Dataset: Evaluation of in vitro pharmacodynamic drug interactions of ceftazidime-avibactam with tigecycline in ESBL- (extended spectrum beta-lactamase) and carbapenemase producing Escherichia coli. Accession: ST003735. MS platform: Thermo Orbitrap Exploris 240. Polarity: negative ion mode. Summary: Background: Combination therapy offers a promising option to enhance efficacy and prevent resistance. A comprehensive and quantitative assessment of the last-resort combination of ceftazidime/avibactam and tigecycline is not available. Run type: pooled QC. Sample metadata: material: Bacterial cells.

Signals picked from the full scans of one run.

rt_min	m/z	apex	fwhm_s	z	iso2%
11.47	306.041	1.9e5	7	-	-
11.47	831.137	1.4e5	7	1	-
11.48	809.155	2.2e5	7	1	14
11.48	184.971	1.9e5	4	-	-
11.48	228.049	1.7e5	9	-	-
11.48	146.022	1.5e5	5	-	-
11.48	151.058	1.2e5	6	-	-
11.48	243.977	1.2e5	7	-	-
11.48	251.988	1.0e5	8	-	-
11.48	414.548	1.0e5	4	-	-
11.49	106.041	7.7e5	2	-	-
11.49	158.939	5.9e5	27	-	-
11.49	217.083	1.2e5	7	-	-
11.50	128.036	1.1e6	6	1	-
11.50	102.056	6.3e5	6	1	-
11.50	168.028	4.1e5	6	1	-
11.50	337.063	3.0e5	6	-	-
11.50	173.045	1.9e5	9	-	-
11.50	147.043	1.7e5	5	-	-
11.50	325.115	1.5e5	6	-	-
11.50	353.038	1.5e5	6	-	-
11.50	808.118	1.3e5	5	1	-
11.50	152.060	1.2e5	5	-	-
11.51	245.971	2.2e6	8	-	-
11.51	187.984	1.0e6	7	-	-
11.51	315.081	9.8e5	6	1	-
11.51	250.988	9.1e5	8	-	-
11.51	150.060	8.0e5	6	-	-
11.51	133.052	7.9e5	6	-	-
11.51	320.098	7.5e5	6	1	-
11.51	106.070	4.7e5	6	-	-
11.51	201.982	4.3e5	8	1	-
11.51	191.020	3.8e5	9	-	-
11.51	245.115	2.8e5	9	1	-
11.51	100.934	2.6e5	9	-	-
11.51	165.960	2.6e5	8	-	-
11.51	227.961	2.4e5	7	-	-
11.51	184.971	2.4e5	4	-	-
11.51	331.055	2.3e5	6	-	-
11.51	336.072	2.0e5	6	-	-
11.51	246.971	2.0e5	9	1	-
11.51	205.995	1.8e5	7	-	-
11.51	133.014	1.6e5	22	-	-
11.51	181.977	1.5e5	6	-	-
11.51	169.974	1.2e5	6	-	-
11.51	188.985	9.8e4	6	-	-
11.52	342.080	2.7e5	6	-	-
11.52	218.942	1.8e5	11	-	-
11.52	358.054	1.4e5	6	-	-
11.52	232.978	1.1e5	7	-	-
11.53	98.025	4.3e5	9	-	-
11.53	136.863	3.5e5	21	-	-
11.53	102.038	1.6e5	8	-	-
11.53	359.045	1.1e5	6	-	-
11.55	61.018	2.0e6	4	-	-
11.55	163.040	3.8e5	6	1	-
11.55	231.024	1.7e5	4	-	-
11.56	305.079	2.8e5	5	-	-
11.56	181.051	1.3e5	6	-	-
11.56	91.055	1.1e5	6	-	-
11.57	61.018	1.9e6	4	-	-
11.57	106.041	1.1e6	2	-	-
11.57	83.025	7.5e5	16	-	-
11.57	65.015	3.6e5	5	-	-
11.57	109.041	1.8e5	3	-	-
11.57	91.030	1.5e5	6	-	-
11.57	310.096	1.1e5	6	-	-
11.58	89.025	4.9e5	136	-	-
11.58	180.991	1.3e5	8	-	-
11.58	260.008	1.1e5	10	-	-
11.61	116.929	7.2e5	3	-	-
11.61	295.077	3.9e5	8	-	-
11.61	235.969	2.7e5	7	-	-
11.61	91.051	2.1e5	11	-	-
11.61	237.953	1.5e5	18	-	-
11.61	132.900	1.3e5	17	-	-
11.61	145.983	1.0e5	7	-	-
11.62	132.030	5.2e5	11	-	-
11.62	304.979	1.5e5	25	1	-
11.63	136.892	1.0e6	16	-	-
11.63	236.953	9.7e5	22	-	-
11.63	195.906	4.7e5	20	-	-
11.64	61.018	1.9e6	3	-	-
11.64	221.801	5.6e5	137	-	-
11.64	165.020	3.7e5	38	1	-
11.64	137.892	9.8e4	16	-	-
11.66	240.029	1.0e5	16	-	-
11.67	221.022	3.8e5	14	-	-
11.68	61.018	1.9e6	4	-	-
11.68	155.002	5.2e5	21	-	-
11.69	231.099	1.1e6	4	1	2
11.69	127.002	4.4e5	32	-	-
11.71	251.985	1.9e5	19	-	-
11.72	231.099	1.5e6	3	1	1
11.72	243.063	1.8e5	7	1	-
11.73	61.018	1.9e6	4	-	-
11.73	155.002	5.2e5	8	-	-
11.73	65.015	2.4e5	7	-	-
11.73	192.912	1.8e5	17	-	-
11.73	357.004	1.0e5	8	-	-
11.74	239.068	1.2e5	7	-	-
11.74	117.929	1.0e5	21	-	-
11.76	170.834	1.1e5	15	-	-
11.78	235.954	1.1e5	17	-	-
11.79	61.018	1.8e6	4	-	-
11.79	123.902	1.0e6	6	-	-
11.79	116.929	9.3e5	15	-	-
11.80	136.044	1.7e6	5	-	-
11.80	117.020	7.0e5	3	-	-
11.80	83.025	5.0e5	6	1	-
11.80	106.041	3.5e5	3	1	-
11.80	188.057	1.9e5	9	-	-
11.82	194.906	1.9e6	4	-	-
11.82	136.892	3.7e5	4	-	-
11.82	65.015	2.3e5	6	-	-
11.82	172.958	2.2e5	18	-	-
11.86	61.018	1.8e6	3	-	-
11.86	73.030	1.5e6	3	-	-
11.86	145.051	1.3e5	10	-	-
11.86	227.794	9.8e4	86	-	-
11.87	127.001	3.7e5	17	-	-
11.88	123.902	1.1e6	11	-	-
11.88	174.041	5.4e5	7	1	-
11.88	136.863	2.2e5	4	-	-
11.89	73.030	2.1e6	2	-	-
11.90	99.009	4.7e5	4	-	-
11.91	146.966	1.5e6	13	-	-
11.91	179.038	1.6e5	27	-	-
11.93	61.018	2.0e6	2	-	-
11.94	221.005	1.1e5	12	-	-
11.95	117.003	2.3e5	4	-	-
11.96	106.041	2.9e5	7	-	-
11.96	171.007	2.5e5	3	-	-
11.97	212.835	2.0e5	127	-	-
11.98	99.009	1.2e6	5	-	-
11.98	201.997	1.2e6	9	1	2
11.98	276.052	1.2e5	9	-	-
11.99	216.945	1.1e6	8	1	2
11.99	257.028	9.3e5	6	1	-
11.99	65.015	2.7e5	11	-	-
11.99	273.002	2.3e5	5	1	-
11.99	279.010	1.9e5	7	-	-
11.99	300.992	1.7e5	7	-	-
11.99	316.966	1.6e5	7	-	-
11.99	217.945	1.5e5	7	1	-
11.99	294.984	1.1e5	7	-	-
12.00	99.009	1.1e6	2	1	-
12.00	171.007	2.8e5	4	-	-
12.00	199.023	1.6e5	8	-	-
12.01	214.833	1.8e5	136	-	-
12.04	61.018	1.9e6	6	-	-
12.04	229.012	2.7e5	5	-	-
12.04	401.017	2.1e5	9	-	-
12.04	117.002	1.7e5	3	-	-
12.05	145.014	7.6e5	2	-	-
12.05	106.041	7.0e5	2	-	-
12.05	136.863	2.3e5	9	-	-
12.07	101.025	5.7e5	6	1	-
12.08	146.966	6.0e5	5	-	-
12.08	347.041	3.0e5	6	1	-
12.08	168.991	1.0e5	6	-	-
12.09	145.014	1.3e6	3	1	-
12.09	134.895	1.2e6	3	-	-
12.09	116.929	8.4e5	12	-	-
12.10	628.056	4.8e5	6	1	5
12.10	158.939	3.5e5	26	-	-
12.10	302.534	3.2e5	5	2	-
12.10	170.834	2.0e5	8	-	-
12.10	644.030	1.5e5	6	1	-
12.10	168.837	1.4e5	5	-	-
12.11	172.830	1.1e5	6	-	-
12.13	61.018	1.9e6	8	-	-
12.13	136.863	2.9e5	7	-	-
12.13	313.931	1.2e5	24	-	-
12.14	123.902	9.6e5	8	-	-
12.14	210.932	1.1e5	23	-	-
12.15	278.001	1.3e5	26	-	-
12.16	223.799	7.3e5	137	-	-
12.16	127.001	3.8e5	107	-	-
12.16	225.796	3.7e5	137	-	-
12.16	131.035	2.0e5	14	-	-
12.19	123.902	9.1e5	3	1	-
12.19	306.050	3.3e5	7	1	-
12.20	146.966	1.5e6	11	-	-
12.20	243.099	2.9e5	6	1	-
12.23	136.863	3.4e5	6	-	-
12.23	196.995	1.3e5	23	-	-
12.24	155.002	5.5e5	6	-	-
12.25	83.025	4.9e5	11	-	-
12.26	247.094	1.6e5	6	1	-
12.27	61.018	1.8e6	4	-	-
12.27	117.020	1.1e6	4	-	-
12.27	61.988	1.3e5	5	-	-
12.28	172.958	3.0e5	23	-	-
12.29	116.929	7.1e5	11	-	-
12.29	147.030	4.2e5	2	-	-
12.30	61.018	1.9e6	3	-	-
12.30	106.041	2.4e5	6	-	-
12.34	562.049	1.8e5	5	1	-
12.34	179.038	1.7e5	4	-	-
